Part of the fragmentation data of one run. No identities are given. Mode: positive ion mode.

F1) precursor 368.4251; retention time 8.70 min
strong (>30%): 368.426
medium (5-30%): 91.115 130.064 170.054 184.110 184.886 201.969 270.178 284.279 306.190 308.937 324.323 343.278 362.793

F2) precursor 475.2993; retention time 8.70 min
strong (>30%): 251.048 307.107 473.342 475.295
medium (5-30%): 147.002 189.107 233.031 252.058 268.781 293.126 308.110 311.292 363.175 364.169

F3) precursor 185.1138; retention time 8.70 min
strong (>30%): 90.974 98.962 108.901 116.950 122.935 128.067 130.073 146.096 155.062 156.069 158.087 169.069 171.095 183.101

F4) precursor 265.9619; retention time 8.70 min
strong (>30%): 97.994 98.985 106.066 144.085 166.992 172.103 184.107 191.165 194.093 207.085 209.085 210.131 234.080 264.229

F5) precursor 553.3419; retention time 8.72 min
strong (>30%): 57.067 212.123 239.011 264.210 283.096 288.158 344.134 452.201 488.571 497.280 498.277 538.817 550.627 553.334

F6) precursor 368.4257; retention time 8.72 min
strong (>30%): 368.427
medium (5-30%): 117.074 120.080 126.148 143.089 147.019 180.111 228.228 236.143 284.297 317.769 352.062 366.232 366.373

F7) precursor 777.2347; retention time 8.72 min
strong (>30%): 207.033 223.061 225.042 281.052 285.011 299.059 355.070 359.027 360.033 371.099
medium (5-30%): 149.042 267.001 286.006 356.070

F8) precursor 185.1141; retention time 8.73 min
strong (>30%): 90.037 98.960 101.954 116.972 118.973 127.057 128.065 144.089 155.062 158.059 158.097 169.078 170.086 171.094

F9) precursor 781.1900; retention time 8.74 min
strong (>30%): 781.190
medium (5-30%): 223.065 225.052 267.003 285.020 299.060 300.061 360.024 778.494 779.517
weak (<5%): 227.041 343.016 356.070 358.073

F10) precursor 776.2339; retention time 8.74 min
strong (>30%): 223.064 226.041 267.000 281.051 282.054 285.009 299.062 341.018 355.072 356.074 357.068 359.029
medium (5-30%): 287.005 300.061

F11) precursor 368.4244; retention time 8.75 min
strong (>30%): 368.425
medium (5-30%): 81.073 168.088 177.158 185.117 197.903 199.145 207.792 220.126 229.183 284.291 289.207 309.172 314.980

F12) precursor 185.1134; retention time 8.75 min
strong (>30%): 118.969 129.065 132.947 133.057 142.066 143.071 145.088 156.082 158.105 159.085 169.074 170.080 171.089 183.088

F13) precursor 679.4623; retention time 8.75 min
strong (>30%): 679.469
medium (5-30%): 149.044 185.057 187.194 207.033 299.061 365.201 405.941 513.356 637.002 676.469 676.524 677.445 677.488

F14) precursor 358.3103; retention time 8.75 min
strong (>30%): 342.281 358.309
medium (5-30%): 107.847 140.059 147.104 168.075 188.102 230.153 244.172 245.176 258.184 288.260 328.256 343.285

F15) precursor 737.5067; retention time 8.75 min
strong (>30%): 226.952 486.248 649.464 651.175 735.485 735.497 737.504
medium (5-30%): 129.988 207.035 225.036 295.116 581.383 604.397 721.465

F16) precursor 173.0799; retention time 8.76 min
strong (>30%): 156.077 160.105
medium (5-30%): 98.964 131.071 144.078 145.078 146.099 157.089 159.091

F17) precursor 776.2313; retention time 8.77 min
strong (>30%): 223.065 225.048 281.050 285.014 299.062 355.069 356.078 359.031
medium (5-30%): 147.065 149.048 267.002 300.067 341.022 344.977

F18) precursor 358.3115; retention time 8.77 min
strong (>30%): 342.275 358.310
medium (5-30%): 138.081 174.092 189.111 244.167 246.192 284.830 314.073 314.369 339.354 341.191 343.284 344.293

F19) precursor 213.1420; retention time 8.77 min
strong (>30%): 169.072 170.101 171.112 183.092
medium (5-30%): 102.042 144.087 146.098 155.071 156.081 162.956 168.076 172.106 173.100 184.100

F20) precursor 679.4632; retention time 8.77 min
strong (>30%): 584.078 676.476 677.447 679.460
medium (5-30%): 86.102 109.103 117.098 158.967 179.145 226.955 339.227 341.013 343.142 677.481

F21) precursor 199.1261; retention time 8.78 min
strong (>30%): 72.954 94.091 119.060 130.066 134.923 156.077 168.065 169.075 172.090 177.795 182.098 183.098 184.105 186.133

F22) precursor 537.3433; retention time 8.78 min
strong (>30%): 101.916 124.982 149.129 158.964 197.050 199.058 201.856 218.085 226.949 282.276 316.802 385.172 387.242 494.339

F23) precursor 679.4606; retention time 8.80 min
strong (>30%): 679.460
medium (5-30%): 105.916 197.080 209.111 266.999 385.118 442.252 529.288 601.400 648.348 675.719 676.438 677.438 677.501

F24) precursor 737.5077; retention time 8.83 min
strong (>30%): 454.346 735.484 737.501
medium (5-30%): 226.953 251.125 280.880 364.285 391.215 493.016 541.691 681.453 681.682 689.473 735.544

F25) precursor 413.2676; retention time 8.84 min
strong (>30%): 83.881 113.945 184.169 226.122 238.151 251.112 259.014 266.096 275.241 284.198 326.183 369.216 370.372 411.372

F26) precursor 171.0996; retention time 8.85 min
strong (>30%): 115.053 117.055 120.076 128.060 131.064 145.073 154.066 155.086 156.168 158.104
medium (5-30%): 94.892 144.075

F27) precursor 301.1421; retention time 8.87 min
strong (>30%): 91.056 105.072 121.970 163.151 170.124 171.109 184.113 198.126 212.240 213.124 242.191 283.172 287.169 299.211

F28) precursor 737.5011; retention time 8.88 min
strong (>30%): 270.032 350.204 358.156 667.069 719.507 735.489 737.503
medium (5-30%): 158.966 225.814 313.166 379.300 399.979 523.014 603.417

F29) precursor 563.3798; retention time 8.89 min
strong (>30%): 561.394 563.378
medium (5-30%): 117.074 158.967 193.005 213.000 226.953 288.922 371.238 381.159 441.301 503.277 560.385 561.867

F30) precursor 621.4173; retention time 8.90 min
strong (>30%): 621.418
medium (5-30%): 144.071 226.952 301.133 314.227 324.305 340.374 408.825 418.772 447.271 494.320 567.330 586.851 619.405

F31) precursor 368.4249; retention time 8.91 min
strong (>30%): 368.424
medium (5-30%): 102.090 184.839 185.126 232.171 236.155 247.141 264.161 266.245 283.263 284.165 324.162 351.304 366.301

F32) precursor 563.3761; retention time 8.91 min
strong (>30%): 563.378
medium (5-30%): 93.923 137.139 155.068 156.985 158.958 184.074 226.953 280.006 533.871 560.278 560.867 561.392 561.469

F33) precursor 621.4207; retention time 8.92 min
strong (>30%): 621.414
medium (5-30%): 122.095 129.991 223.053 266.235 268.125 398.150 429.230 454.207 510.277 567.343 618.429 619.426 619.901

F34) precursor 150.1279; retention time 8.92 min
strong (>30%): 47.929 93.057 95.066 106.066 120.077 121.083 122.075 133.076 134.084 134.957 135.105 136.095 150.130
medium (5-30%): 106.994

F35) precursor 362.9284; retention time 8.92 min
strong (>30%): 118.065 122.100 137.130 156.088 169.916 188.139 208.090 224.136 302.138 331.082 331.332 342.212 347.216 350.144

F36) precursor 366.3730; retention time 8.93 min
strong (>30%): 109.103 121.101 125.105 129.144 149.134 169.090 186.889 195.171 202.805 258.029 281.241 284.290 294.197 366.378

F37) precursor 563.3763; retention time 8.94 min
strong (>30%): 561.390 563.375
medium (5-30%): 137.135 158.965 184.894 226.949 234.047 311.050 357.156 371.147 482.576 505.334 535.704 561.852

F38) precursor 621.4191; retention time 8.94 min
strong (>30%): 621.423
medium (5-30%): 107.967 129.986 147.123 216.899 241.922 304.107 311.295 399.153 454.210 455.197 512.288 602.939 619.404

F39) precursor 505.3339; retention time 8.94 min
strong (>30%): 505.339
medium (5-30%): 129.989 161.129 177.052 184.889 219.126 232.069 296.235 334.755 350.253 381.094 391.228 457.372 469.437

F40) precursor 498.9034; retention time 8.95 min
strong (>30%): 112.049 186.098 271.884 300.181 320.792 327.810 333.234 366.210 454.308 496.319 496.354 496.438 497.368 497.399

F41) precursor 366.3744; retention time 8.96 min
strong (>30%): 107.083 128.119 135.117 136.123 145.078 158.105 163.152 170.162 199.966 241.088 266.724 280.157 284.298 323.232

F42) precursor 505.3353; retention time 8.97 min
strong (>30%): 358.256 505.341
medium (5-30%): 184.875 192.238 193.028 252.873 270.779 297.072 311.047 336.177 393.215 433.200 457.266 467.275

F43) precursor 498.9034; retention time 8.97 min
strong (>30%): 119.093 158.965 171.102 223.994 226.956 255.233 277.114 291.225 297.199 333.227 437.240 456.343 496.310 496.342

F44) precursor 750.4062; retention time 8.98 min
strong (>30%): 709.378 710.379 711.377
medium (5-30%): 161.117 397.226 435.281 481.942 570.368 679.469 693.356 694.332 695.356 712.376 712.389

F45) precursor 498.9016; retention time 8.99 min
strong (>30%): 79.083 131.053 158.966 160.973 162.088 176.158 184.892 212.144 226.955 391.235 432.292 455.316 496.295 496.331

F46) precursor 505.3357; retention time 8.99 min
strong (>30%): 505.331
medium (5-30%): 121.101 129.984 158.966 169.924 171.904 180.041 218.920 333.215 344.245 345.165 411.130 463.187 467.334

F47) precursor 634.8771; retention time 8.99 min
strong (>30%): 120.028 153.102 158.964 184.893 226.953 254.886 269.130 277.097 334.303 439.255 534.386 549.346 632.436 632.657

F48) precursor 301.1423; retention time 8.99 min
strong (>30%): 84.969 95.990 105.064 106.976 133.082 160.095 166.078 180.215 184.112 185.124 201.113 202.158 212.241 254.193

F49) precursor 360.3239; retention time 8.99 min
strong (>30%): 69.907 107.979 158.094 158.968 165.071 184.080 226.131 226.952 246.038 250.006 254.139 260.127 343.174 358.269

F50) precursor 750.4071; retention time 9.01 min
strong (>30%): 709.377 710.378 711.375
medium (5-30%): 226.950 331.147 487.181 631.426 632.446 653.312 693.353 694.348 695.343 712.386 713.392

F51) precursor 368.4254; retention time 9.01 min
strong (>30%): 368.422
medium (5-30%): 129.989 135.080 159.109 185.121 210.128 218.095 255.734 275.274 277.123 280.209 288.185 325.180 339.270

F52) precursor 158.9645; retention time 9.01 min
strong (>30%): 66.090 118.065 130.066 142.061 143.071 144.075 145.076 156.076
medium (5-30%): 128.051 146.081 154.172 157.092

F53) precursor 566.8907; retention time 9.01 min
strong (>30%): 113.133 122.098 153.050 158.966 184.885 226.953 299.346 312.321 371.104 372.167 563.370 564.371 565.330 565.379

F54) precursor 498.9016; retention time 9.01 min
strong (>30%): 90.978 129.984 158.962 158.984 178.123 184.971 206.065 218.922 219.134 226.951 275.971 286.151 311.298 381.796

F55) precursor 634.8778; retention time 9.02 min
strong (>30%): 226.950
medium (5-30%): 107.966 158.965 175.126 176.097 292.236 294.930 294.971 370.828 414.170 503.379 603.230 618.742 631.885

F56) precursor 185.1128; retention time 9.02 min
strong (>30%): 73.970 103.060 116.973 123.047 126.971 128.063 154.071 156.076 168.092 169.074 170.088 170.106 171.098 185.114

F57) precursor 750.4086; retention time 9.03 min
strong (>30%): 709.375 710.380 711.381 712.378
medium (5-30%): 144.073 178.105 226.952 333.063 414.790 473.966 653.300 693.349 694.349 695.359

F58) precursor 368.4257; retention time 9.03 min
strong (>30%): 368.422
medium (5-30%): 97.103 124.940 171.104 193.088 194.124 197.975 224.208 238.108 284.298 296.173 324.337 341.687 350.290

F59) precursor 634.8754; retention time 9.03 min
strong (>30%): 158.964 226.155 226.952 320.151 360.375 413.421 465.258 542.849 599.396 631.440
medium (5-30%): 212.124 229.104 326.215 434.754

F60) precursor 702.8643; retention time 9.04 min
strong (>30%): 90.974 142.116 158.966 226.953 227.954 281.050 294.939 329.264 341.043 355.135 397.270 437.168 645.321 699.973

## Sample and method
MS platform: maXis
Study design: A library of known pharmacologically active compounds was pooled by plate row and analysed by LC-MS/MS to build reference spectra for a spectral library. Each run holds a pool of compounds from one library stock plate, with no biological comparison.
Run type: standard
Dose: 10 µM
Extract: methanol
Data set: NIH Pharmacologically Active Library
MassIVE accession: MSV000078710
